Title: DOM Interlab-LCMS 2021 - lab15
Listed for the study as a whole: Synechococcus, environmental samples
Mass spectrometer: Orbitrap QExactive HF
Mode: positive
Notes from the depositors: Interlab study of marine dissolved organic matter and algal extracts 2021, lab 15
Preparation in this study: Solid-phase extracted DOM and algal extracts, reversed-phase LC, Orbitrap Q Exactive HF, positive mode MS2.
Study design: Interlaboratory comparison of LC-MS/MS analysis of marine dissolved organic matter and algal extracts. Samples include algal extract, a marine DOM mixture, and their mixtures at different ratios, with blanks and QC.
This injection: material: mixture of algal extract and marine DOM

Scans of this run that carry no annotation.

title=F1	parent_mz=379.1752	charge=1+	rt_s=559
|m/z (Th)|Intensity|
|---:|---:|
|147.0807|57|
|159.0807|58|
|161.0963|54|
|171.1171|46|
|173.0961|49|
|175.1120|48|
|199.1119|59|
|213.0913|55|
|213.1273|47|
|215.1065|60|
|227.1065|77|
|231.1018|63|
|241.0864|60|
|241.1225|84|
|245.1174|67|
|259.0965|68|
|259.1332|59|
|263.1435|48|
|273.1485|47|
|287.0909|62|
|287.1276|53|
|291.1019|51|
|291.1380|64|
|301.1067|54|
|301.1428|61|
|303.3380|69|
|305.1346|60|
|305.1541|56|
|319.1333|64|
|319.1536|103|
|319.1736|60|
|347.1115|54|
|347.1486|52|
|351.1599|64|
|361.1645|49|
|379.1736|999|

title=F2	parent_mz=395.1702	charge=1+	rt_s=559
|m/z (Th)|Intensity|
|---:|---:|
|107.0860|95|
|123.0807|102|
|173.0965|96|
|199.1122|112|
|201.0910|108|
|211.1123|110|
|215.1068|96|
|217.0860|117|
|225.0916|95|
|229.1227|135|
|235.1125|98|
|243.1023|107|
|247.1482|95|
|257.1173|164|
|261.1272|101|
|265.1221|101|
|271.1322|95|
|289.1223|116|
|289.1590|125|
|293.1174|109|
|293.1538|131|
|303.1382|98|
|303.3380|232|
|307.1337|147|
|307.1701|134|
|321.1491|130|
|331.1334|112|
|335.0916|115|
|335.1310|250|
|335.1665|227|
|349.1445|134|
|349.1807|151|
|367.1552|110|
|367.1906|114|
|377.1752|138|
|395.1655|999|

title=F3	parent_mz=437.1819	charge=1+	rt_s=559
|m/z (Th)|Intensity|
|---:|---:|
|93.0703|36|
|135.0806|41|
|159.0806|44|
|161.0964|37|
|167.0706|32|
|175.0753|34|
|177.0908|37|
|185.0962|39|
|187.1117|36|
|205.0860|41|
|211.1118|33|
|215.1074|43|
|218.0747|115|
|223.1118|34|
|229.0861|35|
|231.1012|32|
|237.1271|34|
|253.0858|37|
|257.1168|32|
|267.1018|37|
|271.0972|35|
|281.1179|44|
|285.1118|54|
|287.1276|35|
|299.1276|52|
|303.1389|35|
|303.3428|107|
|313.1440|50|
|331.1523|36|
|331.1718|34|
|345.1331|47|
|359.1473|42|
|391.1530|33|
|405.1523|42|
|419.2220|39|
|437.1786|999|

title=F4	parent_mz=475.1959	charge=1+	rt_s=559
|m/z (Th)|Intensity|
|---:|---:|
|95.0859|25|
|107.0859|26|
|109.1016|28|
|135.0806|26|
|163.1122|25|
|173.0965|35|
|189.0909|29|
|201.0912|27|
|229.0861|25|
|241.1218|27|
|253.1230|40|
|255.1014|26|
|267.1381|32|
|295.1322|36|
|299.1282|26|
|303.3440|27|
|309.1122|41|
|337.1428|33|
|351.1595|37|
|355.1912|26|
|365.1384|36|
|369.1332|29|
|379.1894|26|
|383.1487|60|
|383.1866|31|
|397.1653|53|
|415.1760|50|
|425.1604|30|
|431.1684|28|
|431.2041|35|
|443.1377|29|
|443.1707|74|
|457.1515|28|
|457.1863|63|
|457.2214|30|
|475.1944|999|

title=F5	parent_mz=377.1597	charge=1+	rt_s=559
|m/z (Th)|Intensity|
|---:|---:|
|173.0963|39|
|187.1118|37|
|189.0910|40|
|197.0964|46|
|201.0912|36|
|211.1124|44|
|215.1067|48|
|225.0909|39|
|225.1273|39|
|229.0868|45|
|229.1224|64|
|239.1066|70|
|241.1224|38|
|243.1016|47|
|243.1382|39|
|245.1171|36|
|253.1222|37|
|257.0809|38|
|257.1176|79|
|271.0976|57|
|271.1331|66|
|285.0752|37|
|285.1120|61|
|285.1476|44|
|299.0913|36|
|299.1279|66|
|303.1223|61|
|303.3448|41|
|317.1178|38|
|317.1358|126|
|317.1550|41|
|331.1537|69|
|345.1312|75|
|345.1700|42|
|359.1456|75|
|377.1581|999|

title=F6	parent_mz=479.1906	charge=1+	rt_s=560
|m/z (Th)|Intensity|
|---:|---:|
|81.0705|28|
|93.0704|27|
|95.0497|29|
|109.0654|31|
|119.0858|43|
|123.0806|30|
|133.0648|32|
|135.0808|51|
|137.0596|34|
|145.1011|28|
|149.0966|27|
|157.1010|44|
|159.0806|37|
|171.1171|27|
|173.0963|28|
|177.0906|32|
|189.0907|27|
|191.1067|38|
|201.0915|29|
|213.0918|29|
|215.1074|30|
|215.1392|28|
|225.0908|29|
|227.1067|30|
|239.1063|34|
|269.1172|35|
|283.1336|28|
|295.0978|30|
|295.1330|38|
|303.3402|35|
|355.1552|35|
|383.1487|45|
|435.1612|29|
|447.1650|59|
|461.1812|40|
|479.1886|999|

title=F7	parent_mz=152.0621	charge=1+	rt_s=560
|m/z (Th)|Intensity|
|---:|---:|
|55.9736|12|
|82.0740|25|
|96.0897|19|
|106.0739|20|
|109.0655|14|
|110.0606|18|
|110.0686|37|
|124.0760|18|
|124.0839|24|
|124.1207|23|
|134.0603|13|
|134.1048|29|
|152.0623|999|

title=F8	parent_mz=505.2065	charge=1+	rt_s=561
|m/z (Th)|Intensity|
|---:|---:|
|83.0499|38|
|107.0862|30|
|119.0860|39|
|121.0652|29|
|159.0806|38|
|163.0752|31|
|163.1125|33|
|171.0805|34|
|177.0913|30|
|181.0867|35|
|189.0913|45|
|191.0705|30|
|201.0912|28|
|203.1070|37|
|219.1021|33|
|231.1017|28|
|241.0860|33|
|245.1180|31|
|265.1232|30|
|275.1427|34|
|279.1020|36|
|295.1328|31|
|303.3324|62|
|307.1321|32|
|309.1479|28|
|311.1277|33|
|325.1800|28|
|383.1499|31|
|427.1766|40|
|461.1788|41|
|461.2150|34|
|473.1453|45|
|473.1806|42|
|487.1939|75|
|487.2347|62|
|505.2047|999|

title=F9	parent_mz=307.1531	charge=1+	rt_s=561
|m/z (Th)|Intensity|
|---:|---:|
|145.1012|18|
|159.0806|29|
|173.0962|29|
|177.0912|18|
|187.0755|22|
|187.1118|29|
|201.0909|26|
|201.1270|18|
|205.0862|21|
|215.0703|21|
|215.1068|30|
|219.1018|30|
|229.0864|26|
|229.1226|32|
|233.0811|21|
|233.0958|19|
|233.1176|34|
|233.1325|22|
|247.0965|51|
|247.1116|45|
|247.1330|59|
|247.1481|32|
|251.1061|23|
|261.1122|20|
|261.1277|27|
|261.1483|25|
|261.1639|19|
|265.1225|31|
|275.0909|30|
|275.1275|29|
|279.1016|36|
|279.1379|48|
|279.1747|18|
|289.1222|25|
|289.1430|26|
|307.1521|999|

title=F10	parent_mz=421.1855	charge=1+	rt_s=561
|m/z (Th)|Intensity|
|---:|---:|
|83.0499|36|
|135.0806|43|
|161.0963|46|
|173.0964|57|
|187.1116|36|
|201.0909|37|
|211.1122|40|
|213.0909|44|
|215.1070|40|
|217.0865|39|
|223.1115|39|
|231.1016|54|
|241.0849|34|
|241.1222|48|
|253.1221|38|
|255.1015|54|
|255.1380|43|
|269.1176|50|
|283.0971|40|
|283.1332|65|
|287.1279|45|
|297.1128|43|
|301.1067|38|
|301.1426|41|
|303.3327|89|
|311.0910|40|
|311.1272|50|
|315.1219|38|
|329.1387|35|
|343.1543|53|
|361.1273|44|
|361.1640|55|
|389.1219|48|
|389.1583|36|
|403.1748|40|
|421.1837|999|

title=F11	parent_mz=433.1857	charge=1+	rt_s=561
|m/z (Th)|Intensity|
|---:|---:|
|139.0753|29|
|159.0804|31|
|187.1119|36|
|199.1114|27|
|213.1274|27|
|220.8144|30|
|225.0907|34|
|237.1271|29|
|239.1064|38|
|241.1220|36|
|253.1222|42|
|255.1381|27|
|257.1171|28|
|267.1010|37|
|281.1539|33|
|295.1328|45|
|299.1279|34|
|303.3458|30|
|313.1068|38|
|313.1427|42|
|327.1227|33|
|337.1437|29|
|341.1392|36|
|341.1744|27|
|355.1177|34|
|355.1529|30|
|355.1906|28|
|359.1491|30|
|373.1278|44|
|373.1660|56|
|387.1800|38|
|401.1235|34|
|401.1591|60|
|415.1371|33|
|415.1747|72|
|433.1836|999|

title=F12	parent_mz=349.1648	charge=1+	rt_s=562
|m/z (Th)|Intensity|
|---:|---:|
|173.0967|54|
|187.1120|69|
|189.0915|54|
|199.1120|51|
|201.0911|89|
|201.1275|58|
|211.1118|58|
|215.0703|51|
|215.1069|103|
|225.0922|54|
|229.0863|85|
|229.1222|97|
|239.1065|59|
|243.1022|92|
|243.1382|95|
|257.0809|65|
|257.1172|87|
|261.1119|69|
|261.1277|53|
|261.1484|60|
|271.0971|68|
|271.1330|80|
|275.1274|73|
|275.1432|50|
|285.1489|50|
|289.1065|128|
|289.1224|95|
|289.1431|160|
|303.1222|53|
|303.1588|69|
|317.0992|54|
|317.1357|72|
|321.1501|66|
|331.1167|51|
|331.1503|84|
|349.1633|999|

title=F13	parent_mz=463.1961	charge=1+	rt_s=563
|m/z (Th)|Intensity|
|---:|---:|
|107.0862|29|
|121.0655|24|
|135.0808|27|
|165.0912|24|
|171.0806|25|
|177.0906|24|
|185.0965|26|
|203.0707|26|
|207.1012|27|
|218.2535|36|
|218.2661|54|
|227.1067|26|
|229.0862|25|
|239.1066|28|
|265.0861|25|
|271.1329|24|
|283.1328|28|
|297.1123|29|
|297.1487|24|
|303.3378|90|
|325.1440|47|
|329.1376|25|
|329.1737|24|
|335.2784|25|
|353.1381|23|
|357.1700|29|
|367.1548|29|
|371.1492|30|
|375.1427|24|
|403.1783|28|
|413.1595|25|
|431.1380|34|
|431.1714|63|
|445.1515|27|
|445.1862|53|
|463.1943|999|

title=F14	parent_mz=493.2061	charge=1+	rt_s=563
|m/z (Th)|Intensity|
|---:|---:|
|93.0706|39|
|95.0499|38|
|105.0702|34|
|107.0858|41|
|109.0653|31|
|119.0858|56|
|125.0600|50|
|133.1010|31|
|135.0807|32|
|137.0599|45|
|143.0856|28|
|145.1014|33|
|149.0961|37|
|159.0809|30|
|171.1176|33|
|175.0757|28|
|177.0548|32|
|189.0914|40|
|201.0909|28|
|224.7668|29|
|225.1279|33|
|229.1227|40|
|239.1064|29|
|241.1215|33|
|245.0820|31|
|265.1219|39|
|285.1469|30|
|303.3308|49|
|303.3484|28|
|309.1120|40|
|415.1725|28|
|446.1671|29|
|449.1773|39|
|461.1788|40|
|475.1942|39|
|493.2048|999|

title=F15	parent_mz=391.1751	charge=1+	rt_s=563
|m/z (Th)|Intensity|
|---:|---:|
|173.0962|42|
|185.0961|45|
|197.0964|47|
|199.1120|46|
|211.1118|44|
|215.1069|43|
|225.0910|55|
|225.1273|51|
|227.1070|42|
|229.0860|52|
|229.1226|49|
|239.1066|62|
|243.1012|52|
|253.0856|43|
|253.1221|60|
|257.1176|60|
|267.1020|55|
|267.1379|52|
|271.0967|68|
|271.1326|69|
|285.1129|68|
|285.1486|63|
|295.1331|42|
|299.0908|53|
|299.1264|61|
|303.3432|49|
|313.1057|63|
|313.1411|85|
|317.1359|62|
|331.1175|62|
|331.1501|100|
|345.1671|71|
|359.1104|60|
|359.1471|78|
|373.1626|71|
|391.1736|999|

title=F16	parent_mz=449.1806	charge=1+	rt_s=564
|m/z (Th)|Intensity|
|---:|---:|
|165.0550|23|
|173.0963|24|
|175.0759|25|
|185.0965|25|
|203.1068|26|
|213.0916|25|
|215.1069|23|
|225.0912|27|
|225.1275|25|
|227.1068|24|
|231.1015|32|
|237.1277|25|
|239.1069|24|
|241.1222|24|
|251.1073|24|
|255.1024|23|
|257.1175|23|
|265.1228|24|
|269.1176|30|
|283.1333|25|
|287.1276|23|
|297.1123|24|
|297.1494|28|
|303.3291|47|
|311.1278|40|
|325.1074|23|
|343.1529|26|
|357.1331|28|
|371.1473|23|
|375.1437|24|
|389.1593|44|
|405.1903|28|
|417.1205|23|
|417.1553|50|
|431.1694|38|
|449.1786|999|

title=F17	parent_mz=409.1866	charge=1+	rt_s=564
|m/z (Th)|Intensity|
|---:|---:|
|119.0859|107|
|135.0805|121|
|157.1011|144|
|161.0598|127|
|201.0913|110|
|213.1275|107|
|219.1014|109|
|221.0805|116|
|221.1327|140|
|229.1219|135|
|255.1013|103|
|257.0806|102|
|257.1176|120|
|271.1326|109|
|275.1066|102|
|279.1384|109|
|285.1111|126|
|289.1223|155|
|289.1584|102|
|293.1172|107|
|303.1389|106|
|303.3310|131|
|307.1330|144|
|317.1174|123|
|317.1384|137|
|321.1493|151|
|321.1857|108|
|331.1339|108|
|349.1070|104|
|349.1436|168|
|349.1806|133|
|363.1584|132|
|363.1956|145|
|377.1384|101|
|381.1713|111|
|409.1840|999|

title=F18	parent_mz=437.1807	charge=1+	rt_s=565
|m/z (Th)|Intensity|
|---:|---:|
|83.0497|33|
|121.0651|43|
|133.1011|39|
|137.0595|36|
|159.0804|50|
|165.0911|33|
|173.0965|37|
|181.0859|49|
|185.0964|40|
|201.0907|34|
|211.1123|43|
|213.0911|37|
|215.1073|45|
|219.1010|47|
|227.1059|33|
|239.1070|34|
|253.1230|37|
|255.1010|46|
|265.1232|36|
|267.1015|40|
|271.0962|39|
|275.0914|51|
|285.1125|36|
|289.1228|34|
|299.1272|44|
|303.3268|62|
|303.3477|62|
|317.1188|48|
|331.1330|34|
|335.1658|35|
|349.1433|40|
|355.1356|52|
|359.1483|43|
|377.1762|52|
|405.1529|64|
|437.1788|999|

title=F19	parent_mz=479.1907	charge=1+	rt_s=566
|m/z (Th)|Intensity|
|---:|---:|
|93.0704|27|
|95.0498|29|
|95.0862|31|
|105.0703|29|
|119.0861|34|
|129.0702|27|
|131.0858|43|
|133.1014|43|
|143.0859|33|
|145.1015|47|
|149.0966|32|
|151.0754|29|
|157.1013|35|
|159.0806|45|
|167.0701|28|
|171.1165|29|
|173.0965|35|
|175.0757|29|
|175.1116|29|
|185.0961|27|
|211.1485|32|
|213.0914|38|
|217.0860|26|
|227.1070|28|
|233.0811|30|
|239.1071|37|
|253.1214|29|
|261.1275|29|
|303.3364|38|
|341.1378|34|
|368.4555|26|
|369.1334|35|
|435.1979|31|
|447.1624|57|
|461.1833|33|
|479.1885|999|

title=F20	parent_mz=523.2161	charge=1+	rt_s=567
|m/z (Th)|Intensity|
|---:|---:|
|81.0706|45|
|111.0811|53|
|119.0858|44|
|131.0859|57|
|133.1016|62|
|135.0811|51|
|143.0863|53|
|145.1017|63|
|147.0807|53|
|149.0602|64|
|151.0760|41|
|153.0550|50|
|155.0712|47|
|173.0964|52|
|175.0760|72|
|177.0910|56|
|179.0706|63|
|187.0764|58|
|189.0914|57|
|191.1071|45|
|201.0913|49|
|203.0708|49|
|205.0864|54|
|222.9298|72|
|237.1270|44|
|241.0866|56|
|267.1008|43|
|269.1177|53|
|279.1030|61|
|279.1392|63|
|289.1220|54|
|302.9754|43|
|303.3373|108|
|307.1328|48|
|309.1479|50|
|523.2162|999|

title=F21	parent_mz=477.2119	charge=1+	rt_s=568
|m/z (Th)|Intensity|
|---:|---:|
|53.0180|37|
|53.0222|35|
|93.0704|38|
|107.0860|35|
|119.0860|34|
|147.0807|35|
|171.1170|34|
|173.0966|47|
|187.1117|35|
|189.0909|33|
|201.0911|41|
|203.1063|42|
|215.1068|59|
|218.7994|101|
|223.1116|35|
|251.1073|34|
|269.1177|35|
|279.1373|34|
|283.1328|37|
|295.0970|34|
|297.1479|41|
|303.3464|75|
|325.1430|34|
|367.1522|39|
|385.1658|35|
|399.1433|35|
|415.1717|37|
|417.1540|35|
|433.1840|34|
|433.2187|52|
|445.1482|55|
|445.1870|61|
|459.1639|38|
|459.1995|67|
|459.2367|33|
|477.2102|999|

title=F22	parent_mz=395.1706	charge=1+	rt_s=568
|m/z (Th)|Intensity|
|---:|---:|
|189.0914|75|
|197.0966|69|
|201.0916|88|
|215.1069|77|
|225.1276|72|
|227.1068|78|
|239.1074|76|
|243.1023|94|
|247.1123|66|
|249.1278|75|
|251.1066|67|
|257.1174|78|
|261.1280|74|
|263.1439|66|
|265.1224|71|
|275.1276|66|
|275.1434|91|
|279.1386|84|
|289.1229|79|
|289.1589|94|
|293.1176|79|
|303.1389|77|
|307.1343|102|
|307.1696|93|
|321.1122|74|
|321.1501|140|
|321.1860|84|
|335.1318|142|
|335.1669|150|
|349.1436|88|
|349.1817|115|
|363.1432|83|
|367.1543|95|
|367.1910|106|
|377.1769|66|
|395.1662|999|

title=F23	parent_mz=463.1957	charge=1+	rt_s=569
|m/z (Th)|Intensity|
|---:|---:|
|93.0705|21|
|119.0860|24|
|123.0807|29|
|177.0545|27|
|195.1170|22|
|199.1117|29|
|203.1072|25|
|211.1118|25|
|213.0916|30|
|215.1073|21|
|223.1120|22|
|223.8126|27|
|227.1070|24|
|229.1221|27|
|231.1020|24|
|253.1227|23|
|265.1219|25|
|269.1168|23|
|279.1028|30|
|279.1380|27|
|303.1228|21|
|303.3379|34|
|311.1639|26|
|325.1420|34|
|339.1589|32|
|343.1170|22|
|353.1020|21|
|353.1378|25|
|371.1496|31|
|403.1776|24|
|419.1707|21|
|419.2052|32|
|431.1328|35|
|445.1517|23|
|445.1860|56|
|463.1945|999|

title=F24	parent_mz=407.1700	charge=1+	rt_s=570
|m/z (Th)|Intensity|
|---:|---:|
|135.0808|42|
|161.0964|33|
|173.0962|35|
|185.0963|35|
|213.0914|34|
|213.1273|33|
|217.0862|47|
|218.2640|63|
|227.1068|71|
|229.1224|34|
|241.1219|62|
|245.0812|41|
|251.1067|33|
|255.1019|57|
|259.1335|41|
|269.1174|39|
|273.1121|51|
|283.0967|34|
|283.1332|48|
|287.0916|35|
|287.1279|48|
|291.1382|37|
|297.1487|34|
|301.1438|37|
|301.1600|35|
|303.3274|45|
|303.3484|35|
|315.1229|50|
|319.1330|35|
|329.1369|60|
|347.1451|78|
|347.2050|73|
|375.1065|34|
|375.1416|79|
|389.1584|45|
|407.1683|999|

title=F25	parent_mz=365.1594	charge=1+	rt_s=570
|m/z (Th)|Intensity|
|---:|---:|
|157.1012|57|
|159.0799|49|
|199.1119|74|
|203.1058|50|
|217.7892|51|
|227.1069|69|
|231.1006|75|
|241.1211|50|
|245.0798|47|
|245.1164|74|
|249.1269|46|
|255.1006|48|
|259.0956|56|
|259.1320|107|
|263.1421|61|
|273.1109|77|
|277.1217|63|
|277.1420|46|
|277.1581|49|
|287.1278|94|
|291.1211|52|
|291.1395|67|
|303.3290|54|
|305.0967|52|
|305.1155|97|
|305.1368|134|
|305.1564|89|
|319.1317|61|
|319.1524|65|
|333.1317|59|
|333.1671|89|
|337.1442|79|
|337.1785|50|
|347.1265|51|
|347.1636|55|
|365.1560|999|

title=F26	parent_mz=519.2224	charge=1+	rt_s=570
|m/z (Th)|Intensity|
|---:|---:|
|83.0499|35|
|93.0705|34|
|95.0863|44|
|119.0859|55|
|145.1013|34|
|147.0808|34|
|151.0756|50|
|159.0806|40|
|161.0966|66|
|163.0759|38|
|165.0912|45|
|173.0964|34|
|175.1117|37|
|179.1066|45|
|189.0914|34|
|199.1115|43|
|203.1065|49|
|217.0862|40|
|235.1116|35|
|247.1122|34|
|253.1229|34|
|255.1012|36|
|269.1170|42|
|283.1328|40|
|295.0971|40|
|303.1017|35|
|303.3425|59|
|331.0960|41|
|339.1229|35|
|443.1706|37|
|447.2938|88|
|487.1589|97|
|487.1951|41|
|501.1731|39|
|501.2155|80|
|519.2206|999|

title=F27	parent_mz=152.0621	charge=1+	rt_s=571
|m/z (Th)|Intensity|
|---:|---:|
|67.9302|11|
|81.0704|15|
|87.9024|13|
|95.9154|12|
|96.0896|18|
|106.0737|15|
|109.1017|15|
|110.0683|18|
|111.1417|12|
|119.9183|14|
|124.0760|17|
|124.0841|36|
|124.1206|32|
|134.1046|30|
|152.0623|999|

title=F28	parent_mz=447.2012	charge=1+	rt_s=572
|m/z (Th)|Intensity|
|---:|---:|
|107.0861|35|
|119.0861|34|
|161.0963|37|
|173.0967|37|
|187.1120|42|
|189.0915|38|
|217.9506|86|
|225.0912|38|
|227.1067|40|
|237.1280|38|
|253.1224|43|
|263.1069|35|
|267.1012|53|
|267.1383|48|
|279.1383|34|
|281.1166|37|
|281.1541|35|
|295.1327|46|
|303.3372|108|
|309.1127|47|
|309.1489|55|
|323.1285|35|
|327.1231|57|
|327.1595|51|
|355.1172|34|
|355.1545|44|
|369.1702|48|
|387.1440|66|
|387.1808|60|
|397.1640|40|
|401.1958|34|
|415.1385|46|
|415.1757|80|
|429.1551|44|
|429.1920|68|
|447.1999|999|

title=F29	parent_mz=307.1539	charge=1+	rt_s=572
|m/z (Th)|Intensity|
|---:|---:|
|159.0805|28|
|159.1170|25|
|173.0962|43|
|187.0755|42|
|187.1118|45|
|201.0912|35|
|201.1277|30|
|205.0863|29|
|205.1221|24|
|215.0707|31|
|215.1070|48|
|219.1019|41|
|219.1166|27|
|219.1377|24|
|229.0862|36|
|229.1225|46|
|233.1174|49|
|233.1326|38|
|247.0965|80|
|247.1116|70|
|247.1331|83|
|247.1481|48|
|251.1072|25|
|257.1171|24|
|261.1274|44|
|261.1483|29|
|261.1641|26|
|265.1225|38|
|275.0913|47|
|275.1278|53|
|279.1016|43|
|279.1382|62|
|279.1745|32|
|289.1220|33|
|289.1431|44|
|307.1524|999|

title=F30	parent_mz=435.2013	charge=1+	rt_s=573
|m/z (Th)|Intensity|
|---:|---:|
|131.0858|34|
|149.0967|37|
|163.0753|41|
|175.0758|35|
|177.0906|38|
|191.0704|37|
|201.0913|44|
|203.0705|38|
|222.9754|35|
|223.1122|43|
|231.1497|55|
|239.1064|36|
|243.1021|35|
|249.1601|58|
|253.1217|42|
|255.1019|47|
|255.1379|35|
|269.1169|64|
|283.0962|53|
|283.1318|37|
|287.1275|46|
|289.2935|57|
|291.1381|38|
|297.1124|66|
|303.3431|45|
|315.1219|45|
|329.1377|50|
|343.1160|41|
|357.1690|39|
|361.1267|36|
|375.1435|64|
|389.1588|46|
|391.1724|49|
|403.1365|55|
|417.1514|38|
|435.1992|999|

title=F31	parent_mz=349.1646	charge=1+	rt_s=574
|m/z (Th)|Intensity|
|---:|---:|
|159.0805|49|
|173.0965|73|
|185.0964|49|
|187.0754|46|
|187.1121|54|
|201.0912|76|
|201.1275|54|
|211.1120|65|
|215.1068|79|
|225.0913|45|
|229.0862|89|
|229.1226|98|
|243.1019|90|
|243.1382|55|
|257.0818|60|
|257.1177|67|
|257.1534|46|
|261.1122|46|
|261.1278|57|
|271.0973|73|
|271.1328|82|
|275.0916|51|
|275.1280|56|
|289.1069|133|
|289.1227|81|
|289.1434|112|
|289.1594|55|
|299.1277|46|
|303.1204|56|
|303.1384|63|
|303.1591|55|
|317.0993|60|
|317.1353|74|
|321.1507|79|
|331.1508|84|
|349.1617|999|

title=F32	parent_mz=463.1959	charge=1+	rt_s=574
|m/z (Th)|Intensity|
|---:|---:|
|81.0706|26|
|93.0707|33|
|109.0654|25|
|125.0603|27|
|147.0806|27|
|159.1172|26|
|173.0962|27|
|175.0754|28|
|181.0722|55|
|185.0962|32|
|187.0758|25|
|209.1334|31|
|211.1119|26|
|213.0910|40|
|215.0714|27|
|219.1018|27|
|219.7841|60|
|221.0958|28|
|227.1067|31|
|255.1011|26|
|267.1392|27|
|269.1173|31|
|283.1337|29|
|303.3421|72|
|311.1282|41|
|343.1534|27|
|371.1473|34|
|385.1642|47|
|399.1465|26|
|417.1976|28|
|419.1696|27|
|419.2053|55|
|431.1339|30|
|431.1695|48|
|445.1850|26|
|463.1944|999|

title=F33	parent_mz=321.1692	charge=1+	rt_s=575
|m/z (Th)|Intensity|
|---:|---:|
|159.0805|26|
|173.0965|31|
|187.0752|21|
|187.1118|27|
|201.0914|33|
|201.1275|24|
|215.1067|28|
|219.1018|26|
|229.0860|39|
|229.1222|25|
|233.1182|21|
|233.1318|20|
|243.1022|31|
|243.1379|33|
|247.0965|31|
|247.1120|27|
|247.1328|27|
|247.1480|23|
|261.0755|23|
|261.0913|24|
|261.1119|54|
|261.1276|44|
|261.1484|48|
|261.1639|22|
|265.1218|19|
|275.1275|30|
|275.1438|20|
|275.1640|20|
|289.1064|43|
|289.1418|25|
|293.1182|31|
|293.1540|38|
|303.1220|23|
|303.1384|19|
|303.1588|25|
|321.1679|999|

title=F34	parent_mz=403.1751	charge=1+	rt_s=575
|m/z (Th)|Intensity|
|---:|---:|
|173.0961|33|
|195.1171|32|
|199.1116|36|
|211.1116|33|
|213.0912|32|
|223.1125|39|
|227.1069|42|
|237.0911|34|
|237.1273|32|
|241.1225|40|
|251.1066|45|
|255.1022|39|
|255.1384|43|
|265.1228|49|
|269.1170|44|
|279.1017|33|
|279.1373|40|
|283.0965|39|
|283.1336|58|
|297.1117|53|
|297.1494|54|
|311.1270|60|
|311.1637|38|
|315.1223|35|
|315.1583|46|
|325.1430|56|
|329.1374|48|
|343.1161|52|
|343.1529|115|
|343.1906|34|
|353.1385|32|
|357.1687|50|
|371.1473|63|
|385.1624|76|
|385.2020|36|
|403.1738|999|

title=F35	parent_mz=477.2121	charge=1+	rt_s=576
|m/z (Th)|Intensity|
|---:|---:|
|53.0181|46|
|53.0222|44|
|53.0236|38|
|107.0859|47|
|123.0809|40|
|133.1012|37|
|145.0651|44|
|173.0965|49|
|199.1122|40|
|201.0909|67|
|209.1325|46|
|215.1077|66|
|219.2083|114|
|231.1025|45|
|237.0918|41|
|241.0864|38|
|241.1217|41|
|251.1071|38|
|255.1391|60|
|271.0974|41|
|273.1238|78|
|293.1179|43|
|303.3301|106|
|311.1277|45|
|311.1654|39|
|339.1591|48|
|353.1752|43|
|385.1642|57|
|417.1559|43|
|433.1839|41|
|445.1493|79|
|445.1843|57|
|459.1651|59|
|459.2007|88|
|459.2346|40|
|477.2103|999|

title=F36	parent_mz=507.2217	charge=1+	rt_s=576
|m/z (Th)|Intensity|
|---:|---:|
|95.0860|54|
|119.0859|61|
|123.0808|47|
|135.0807|56|
|147.0808|51|
|151.0755|47|
|159.0806|57|
|165.0545|65|
|173.0964|58|
|175.1120|53|
|177.0907|42|
|191.1065|50|
|201.1273|43|
|203.1062|53|
|213.0906|42|
|229.1217|43|
|241.1225|46|
|245.1176|46|
|251.1065|55|
|255.1384|45|
|257.1169|66|
|267.1010|49|
|269.1175|43|
|279.1393|62|
|281.1547|53|
|293.1169|48|
|303.3394|77|
|329.1382|45|
|407.1495|43|
|433.1498|45|
|461.1792|47|
|463.1943|60|
|475.1587|108|
|475.1946|61|
|489.2124|52|
|507.2203|999|

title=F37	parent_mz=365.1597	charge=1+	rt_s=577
|m/z (Th)|Intensity|
|---:|---:|
|173.0963|49|
|175.0757|49|
|185.0966|67|
|199.1120|60|
|201.0913|47|
|213.0911|68|
|217.0865|52|
|217.1227|49|
|217.9591|57|
|227.1066|73|
|241.0864|46|
|241.1227|56|
|245.1175|89|
|249.1274|47|
|255.1018|53|
|259.1331|69|
|263.1432|52|
|273.1124|80|
|277.1227|73|
|277.1585|65|
|287.1276|85|
|291.1227|53|
|291.1404|78|
|303.3380|82|
|305.1174|110|
|305.1379|93|
|305.1561|129|
|319.1328|56|
|319.1724|67|
|323.1653|51|
|333.1297|86|
|337.1433|70|
|337.1798|74|
|347.1480|50|
|347.1693|60|
|365.1578|999|

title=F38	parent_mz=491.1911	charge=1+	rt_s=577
|m/z (Th)|Intensity|
|---:|---:|
|83.0498|26|
|93.0705|28|
|109.0654|30|
|121.1015|27|
|135.0807|22|
|173.0964|27|
|175.0755|26|
|177.0915|22|
|179.0697|22|
|189.0915|28|
|197.0960|21|
|199.1116|28|
|213.0916|21|
|215.1069|35|
|241.1228|25|
|243.1009|26|
|253.1225|23|
|279.1376|21|
|281.1531|23|
|291.1383|23|
|297.1123|23|
|303.3392|43|
|307.1321|22|
|319.1671|36|
|367.1172|28|
|367.1548|26|
|381.1687|23|
|413.1581|30|
|431.1341|22|
|431.1697|34|
|447.1643|24|
|447.1999|27|
|455.2067|22|
|459.1658|53|
|473.2197|37|
|491.1887|999|

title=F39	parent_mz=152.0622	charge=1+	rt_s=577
|m/z (Th)|Intensity|
|---:|---:|
|82.0738|18|
|96.0896|20|
|106.0736|22|
|110.0687|31|
|124.0840|39|
|124.1207|21|
|134.1045|29|
|142.0390|13|
|146.1758|15|
|152.0624|999|

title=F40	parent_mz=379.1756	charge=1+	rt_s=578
|m/z (Th)|Intensity|
|---:|---:|
|109.0651|43|
|173.0964|56|
|175.0754|46|
|199.0756|47|
|199.1120|55|
|213.0911|52|
|213.1273|46|
|223.1117|46|
|227.1066|61|
|231.1022|74|
|241.0856|44|
|241.1221|47|
|245.1174|51|
|249.1276|48|
|255.1017|46|
|259.0961|54|
|259.1328|53|
|263.1064|54|
|263.1430|46|
|269.1169|53|
|287.1280|57|
|291.1378|65|
|291.1575|45|
|301.1434|52|
|305.1381|70|
|305.1538|44|
|319.1165|79|
|319.1325|91|
|319.1535|74|
|319.1729|66|
|333.1854|59|
|347.1483|57|
|351.1593|98|
|351.1947|48|
|361.1430|52|
|379.1732|999|
